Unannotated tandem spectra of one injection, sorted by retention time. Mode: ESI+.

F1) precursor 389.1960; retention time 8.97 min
{"mz": [93.070, 95.086, 105.070, 107.086, 119.086, 121.102, 133.101, 149.096, 157.101, 173.096, 269.154, 283.169, 311.165, 325.180, 329.175, 357.169, 371.186, 389.195],
 "intensity": [21.6, 23.3, 20.7, 25.9, 23.9, 20.4, 22.9, 21.1, 23.4, 20.5, 20.7, 20.3, 27.3, 25.1, 20.2, 22.3, 29.9, 100.0]}

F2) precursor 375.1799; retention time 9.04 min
{"mz": [105.071, 107.086, 119.086, 133.101, 155.106, 157.101, 173.096, 209.132, 255.138, 269.154, 283.134, 297.149, 329.175, 343.113, 343.155, 357.168, 357.209, 375.178],
 "intensity": [23.1, 25.5, 25.1, 21.9, 28.3, 23.1, 25.4, 21.5, 30.4, 24.7, 24.6, 34.7, 22.3, 21.3, 26.0, 29.7, 26.2, 100.0]}

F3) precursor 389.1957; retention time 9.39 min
{"mz": [81.071, 95.086, 107.086, 109.065, 119.086, 121.101, 135.081, 145.101, 159.117, 171.117, 173.096, 227.106, 227.143, 297.148, 311.164, 357.168, 371.184, 389.194],
 "intensity": [22.4, 26.9, 31.6, 23.2, 24.3, 23.2, 22.2, 25.2, 25.9, 21.7, 21.7, 22.3, 22.8, 22.6, 33.0, 24.0, 32.2, 100.0]}

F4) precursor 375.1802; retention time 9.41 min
{"mz": [93.070, 95.086, 107.086, 109.065, 119.086, 145.101, 157.101, 173.097, 237.128, 243.138, 255.139, 269.154, 283.169, 297.149, 303.159, 315.159, 357.206, 375.178],
 "intensity": [33.7, 38.1, 42.2, 32.3, 41.2, 36.9, 40.2, 32.7, 32.5, 51.2, 34.9, 31.2, 33.6, 46.2, 33.1, 41.0, 44.5, 100.0]}

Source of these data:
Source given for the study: environmental samples
Acquired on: Q Exactive
Preparation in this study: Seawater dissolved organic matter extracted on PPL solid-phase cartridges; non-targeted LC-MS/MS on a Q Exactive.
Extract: PPL solid-phase extraction
Setting: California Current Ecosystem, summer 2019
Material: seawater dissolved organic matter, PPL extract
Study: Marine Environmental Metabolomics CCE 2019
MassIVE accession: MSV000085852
